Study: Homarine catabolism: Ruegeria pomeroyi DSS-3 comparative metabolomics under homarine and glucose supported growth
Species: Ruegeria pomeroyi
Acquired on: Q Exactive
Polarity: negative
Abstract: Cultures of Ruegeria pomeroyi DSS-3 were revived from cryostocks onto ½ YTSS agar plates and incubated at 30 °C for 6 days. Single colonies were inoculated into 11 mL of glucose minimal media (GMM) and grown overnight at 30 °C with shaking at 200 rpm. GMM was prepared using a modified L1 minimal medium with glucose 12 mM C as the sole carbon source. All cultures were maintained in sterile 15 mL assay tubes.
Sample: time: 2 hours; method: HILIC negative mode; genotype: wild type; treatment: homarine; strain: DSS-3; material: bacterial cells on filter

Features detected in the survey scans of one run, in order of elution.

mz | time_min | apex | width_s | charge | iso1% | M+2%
61.0166 | 18.86 | 1.4e5 | 14 | - | - | -
61.0087 | 18.86 | 5.7e4 | 25 | - | - | -
123.9009 | 18.86 | 3.7e4 | 16 | - | - | -
226.8236 | 18.87 | 4.0e4 | 33 | - | - | -
228.9316 | 18.87 | 3.8e4 | 28 | - | - | -
94.9918 | 18.89 | 1.4e5 | 24 | - | - | -
122.0349 | 18.91 | 3.3e5 | 20 | - | - | -
66.0085 | 18.91 | 2.4e5 | 6 | - | - | -
108.0191 | 18.91 | 1.4e5 | 15 | - | - | -
94.0034 | 18.91 | 6.8e4 | 33 | - | - | -
188.0570 | 18.91 | 4.7e4 | 8 | - | - | -
280.9035 | 18.91 | 4.3e4 | 21 | - | - | -
225.0890 | 18.91 | 4.2e4 | 18 | - | - | -
72.9919 | 18.91 | 4.0e4 | 16 | - | - | -
183.0669 | 18.91 | 4.0e4 | 22 | - | - | -
92.0323 | 18.91 | 3.6e4 | 25 | - | - | -
174.0776 | 18.91 | 3.4e4 | 6 | - | - | -
298.9136 | 18.92 | 1.1e5 | 35 | - | - | -
116.9584 | 18.92 | 4.3e4 | 36 | - | - | -
258.9211 | 18.96 | 1.3e5 | 152 | - | - | -
214.0801 | 18.99 | 1.2e5 | 76 | - | - | -
358.8806 | 18.99 | 4.9e4 | 113 | - | - | -
101.0344 | 18.99 | 4.6e4 | 56 | - | - | -
165.0187 | 19.02 | 3.7e4 | 8 | - | - | -
214.0812 | 19.04 | 1.1e5 | 6 | - | - | -
185.0824 | 19.04 | 4.9e4 | 20 | - | - | -
228.0887 | 19.04 | 4.6e4 | 13 | - | - | -
66.0085 | 19.05 | 2.2e5 | 8 | - | - | -
99.0188 | 19.05 | 1.5e5 | 87 | - | - | -
94.0034 | 19.05 | 7.3e4 | 10 | - | - | -
85.0395 | 19.05 | 5.2e4 | 11 | - | - | -
137.0458 | 19.05 | 4.7e4 | 19 | - | - | -
193.0723 | 19.05 | 4.6e4 | 18 | - | - | -
197.9573 | 19.05 | 3.8e4 | 62 | - | - | -
194.9393 | 19.07 | 3.9e4 | 25 | - | - | -
78.9657 | 19.07 | 3.6e4 | 11 | - | - | -
198.9537 | 19.09 | 1.3e5 | 162 | - | - | -
61.0041 | 19.09 | 6.9e4 | 44 | - | - | -
61.0166 | 19.10 | 2.6e5 | 6 | - | - | -
210.0781 | 19.10 | 4.9e4 | 28 | - | - | -
167.0566 | 19.10 | 3.6e4 | 7 | - | - | -
176.0821 | 19.10 | 3.5e4 | 6 | - | - | -
61.0167 | 19.17 | 2.3e5 | 6 | - | - | -
129.0546 | 19.18 | 4.4e4 | 38 | - | - | -
61.0257 | 19.22 | 4.6e4 | 45 | - | - | -
276.9317 | 19.25 | 6.0e4 | 68 | - | - | -
61.0088 | 19.25 | 5.5e4 | 8 | - | - | -
283.6374 | 19.25 | 4.2e4 | 470 | - | - | -
73.0157 | 19.25 | 3.4e4 | 15 | - | - | -
61.0359 | 19.27 | 9.5e4 | 32 | - | - | -
320.8956 | 19.27 | 6.9e4 | 27 | - | - | -
80.9639 | 19.28 | 4.1e5 | 18 | - | - | -
84.0272 | 19.28 | 4.0e4 | 56 | - | - | -
336.8987 | 19.30 | 6.9e4 | 113 | - | - | -
104.0242 | 19.31 | 6.6e4 | 9 | - | - | -
61.0086 | 19.31 | 6.5e4 | 17 | - | - | -
205.0726 | 19.31 | 4.3e4 | 32 | - | - | -
156.9956 | 19.31 | 3.7e4 | 23 | - | - | -
165.0406 | 19.33 | 4.1e4 | 6 | - | - | -
61.0365 | 19.33 | 3.8e4 | 10 | - | - | -
193.0724 | 19.35 | 5.5e4 | 7 | - | - | -
168.0405 | 19.35 | 3.8e4 | 6 | - | - | -
95.0602 | 19.35 | 3.5e4 | 7 | - | - | -
115.0501 | 19.35 | 3.5e4 | 15 | - | - | -
131.0353 | 19.36 | 3.1e5 | 13 | - | - | -
105.0446 | 19.36 | 2.8e5 | 31 | - | - | -
130.0400 | 19.36 | 2.4e5 | 41 | - | - | -
146.0714 | 19.36 | 1.2e5 | 58 | - | - | -
210.0781 | 19.36 | 6.9e4 | 19 | - | - | -
179.0567 | 19.36 | 5.6e4 | 14 | - | - | -
141.0296 | 19.36 | 4.7e4 | 6 | - | - | -
140.0455 | 19.38 | 9.5e4 | 15 | - | - | -
116.0243 | 19.38 | 8.9e4 | 42 | - | - | -
147.0302 | 19.38 | 7.0e4 | 17 | - | - | -
132.0192 | 19.38 | 4.8e4 | 13 | - | - | -
174.0777 | 19.38 | 4.5e4 | 36 | - | - | -
84.9894 | 19.38 | 4.3e4 | 41 | - | - | -
220.9358 | 19.40 | 8.1e4 | 100 | - | - | -
68.9945 | 19.40 | 6.6e4 | 66 | - | - | -
248.9732 | 19.40 | 5.2e4 | 41 | - | - | -
61.0173 | 19.41 | 8.7e4 | 7 | - | - | -
138.0298 | 19.41 | 7.6e4 | 18 | - | - | -
74.9925 | 19.41 | 7.4e4 | 86 | - | - | -
200.0936 | 19.41 | 5.0e4 | 23 | - | - | -
122.0348 | 19.43 | 3.2e5 | 19 | - | - | -
176.0458 | 19.49 | 5.1e4 | 17 | - | - | -
142.0401 | 19.49 | 4.7e4 | 12 | - | - | -
149.0346 | 19.49 | 4.3e4 | 12 | - | - | -
115.0290 | 19.49 | 3.9e4 | 11 | - | - | -
107.0370 | 19.52 | 5.4e4 | 36 | - | - | -
115.0138 | 19.52 | 5.4e4 | 40 | - | - | -
72.9918 | 19.52 | 5.3e4 | 11 | - | - | -
196.0622 | 19.52 | 4.3e4 | 21 | - | - | -
65.0132 | 19.54 | 4.2e5 | 28 | - | - | -
92.0242 | 19.54 | 4.0e5 | 31 | - | - | -
111.0552 | 19.54 | 1.9e5 | 86 | - | - | -
161.0459 | 19.54 | 1.2e5 | 6 | - | - | -
187.0618 | 19.54 | 1.2e5 | 24 | - | - | -
173.0824 | 19.54 | 9.5e4 | 42 | - | - | -
188.0571 | 19.54 | 6.3e4 | 9 | - | - | -
203.0568 | 19.54 | 4.8e4 | 9 | - | - | -
162.0776 | 19.54 | 4.7e4 | 21 | - | - | -
168.0771 | 19.54 | 4.5e4 | 6 | - | - | -
156.0558 | 19.54 | 4.3e4 | 28 | - | - | -
232.0836 | 19.54 | 4.1e4 | 9 | - | - | -
241.0840 | 19.54 | 3.9e4 | 6 | - | - | -
176.0821 | 19.54 | 3.6e4 | 23 | - | - | -
85.0395 | 19.59 | 5.2e4 | 39 | - | - | -
159.0302 | 19.59 | 3.7e4 | 10 | - | - | -
61.0160 | 19.61 | 1.3e5 | 4 | - | - | -
158.0463 | 19.61 | 5.2e4 | 27 | - | - | -
225.0891 | 19.61 | 4.0e4 | 9 | - | - | -
98.9656 | 19.61 | 3.5e4 | 26 | - | - | -
152.0343 | 19.62 | 4.0e4 | 10 | - | - | -
177.0411 | 19.64 | 4.6e4 | 57 | - | - | -
95.0602 | 19.64 | 3.7e4 | 21 | - | - | -
61.0270 | 19.64 | 3.5e4 | 7 | - | - | -
127.0139 | 19.64 | 3.5e4 | 11 | - | - | -
214.0805 | 19.66 | 1.2e5 | 31 | - | - | -
226.8186 | 19.66 | 5.0e4 | 14 | - | - | -
117.0909 | 19.66 | 3.5e4 | 13 | - | - | -
61.0260 | 19.67 | 4.1e4 | 11 | - | - | -
61.0166 | 19.70 | 1.4e5 | 13 | - | - | -
134.0349 | 19.75 | 3.7e5 | 29 | - | - | -
107.0239 | 19.75 | 3.4e5 | 10 | - | - | -
66.0085 | 19.75 | 3.1e5 | 7 | - | - | -
95.0239 | 19.75 | 2.8e5 | 33 | - | - | -
107.0432 | 19.75 | 2.0e5 | 43 | - | - | -
111.0188 | 19.75 | 1.7e5 | 22 | - | - | -
90.0085 | 19.75 | 1.6e5 | 8 | - | - | -
135.0666 | 19.75 | 7.3e4 | 12 | - | - | -
151.0615 | 19.75 | 7.2e4 | 22 | - | - | -
193.0725 | 19.75 | 7.2e4 | 9 | - | - | -
147.0302 | 19.75 | 6.7e4 | 9 | - | - | -
151.0503 | 19.75 | 6.1e4 | 39 | - | - | -
204.0886 | 19.75 | 5.9e4 | 37 | - | - | -
228.0888 | 19.75 | 5.7e4 | 19 | - | - | -
158.0463 | 19.75 | 5.3e4 | 37 | - | - | -
132.0193 | 19.75 | 4.7e4 | 19 | - | - | -
162.0777 | 19.75 | 4.7e4 | 13 | - | - | -
84.0272 | 19.75 | 4.7e4 | 9 | - | - | -
176.0458 | 19.75 | 4.4e4 | 12 | - | - | -
112.0029 | 19.75 | 4.2e4 | 7 | - | - | -
162.0300 | 19.75 | 4.1e4 | 22 | - | - | -
135.0189 | 19.75 | 3.9e4 | 29 | - | - | -
149.0539 | 19.75 | 3.8e4 | 19 | - | - | -
156.9957 | 19.75 | 3.7e4 | 4 | - | - | -
72.9919 | 19.77 | 6.3e4 | 11 | - | - | -
157.0112 | 19.77 | 5.3e4 | 56 | - | - | -
228.0694 | 19.79 | 3.7e4 | 21 | - | - | -
80.9639 | 19.80 | 4.1e5 | 13 | - | - | -
76.0027 | 19.80 | 6.4e4 | 32 | - | - | -
116.0341 | 19.80 | 4.6e4 | 54 | - | - | -
61.0026 | 19.82 | 8.3e4 | 8 | - | - | -
99.0551 | 19.88 | 4.9e4 | 12 | - | - | -
61.0166 | 19.91 | 1.6e5 | 15 | - | - | -
164.9832 | 19.91 | 4.2e4 | 15 | - | - | -
183.0669 | 19.93 | 4.8e4 | 15 | - | - | -
262.9074 | 19.93 | 3.9e4 | 6 | - | - | -
227.2013 | 19.93 | 3.9e4 | 9 | - | - | -
197.9573 | 19.95 | 4.3e4 | 20 | - | - | -
90.0085 | 20.01 | 1.4e5 | 21 | - | - | -
176.0569 | 20.01 | 4.4e4 | 15 | - | - | -
199.1698 | 20.01 | 4.3e4 | 13 | - | - | -
161.0825 | 20.03 | 7.4e4 | 20 | - | - | -
200.0936 | 20.03 | 5.4e4 | 43 | - | - | -
137.0540 | 20.03 | 4.5e4 | 27 | - | - | -
155.0453 | 20.03 | 4.1e4 | 40 | - | - | -
158.0715 | 20.03 | 3.8e4 | 21 | - | - | -
214.0805 | 20.05 | 1.1e5 | 27 | - | - | -
162.0776 | 20.05 | 4.3e4 | 10 | - | - | -
61.0266 | 20.06 | 5.2e4 | 16 | - | - | -
159.0303 | 20.06 | 4.7e4 | 32 | - | - | -
112.9844 | 20.09 | 3.4e5 | 264 | - | - | -
61.0086 | 20.09 | 7.5e4 | 20 | - | - | -
94.0034 | 20.11 | 1.1e5 | 7 | - | - | -
73.0157 | 20.11 | 4.8e4 | 89 | - | - | -
180.0772 | 20.11 | 4.8e4 | 65 | - | - | -
225.0890 | 20.11 | 4.4e4 | 39 | - | - | -
174.0777 | 20.11 | 4.4e4 | 41 | - | - | -
162.0300 | 20.11 | 4.0e4 | 24 | - | - | -
153.0296 | 20.11 | 3.7e4 | 25 | - | - | -
131.0353 | 20.13 | 3.7e5 | 13 | - | - | -
84.0272 | 20.13 | 4.7e4 | 13 | - | - | -
141.0295 | 20.13 | 4.6e4 | 40 | - | - | -
167.0567 | 20.13 | 4.5e4 | 8 | - | - | -
97.0031 | 20.13 | 4.1e4 | 18 | - | - | -
156.9956 | 20.13 | 4.1e4 | 12 | - | - | -
94.0398 | 20.13 | 4.0e4 | 22 | - | - | -
230.1043 | 20.13 | 3.5e4 | 12 | - | - | -
61.0166 | 20.14 | 1.4e5 | 13 | - | - | -
105.0446 | 20.16 | 3.3e5 | 13 | - | - | -
176.0459 | 20.16 | 4.6e4 | 30 | - | - | -
149.0540 | 20.16 | 4.3e4 | 28 | - | - | -
117.0446 | 20.16 | 3.8e4 | 5 | - | - | -
135.0553 | 20.17 | 9.1e4 | 39 | - | - | -
72.9919 | 20.17 | 5.7e4 | 54 | - | - | -
156.0557 | 20.17 | 5.2e4 | 17 | - | - | -
61.0257 | 20.17 | 4.4e4 | 37 | - | - | -
203.0570 | 20.17 | 4.4e4 | 19 | - | - | -
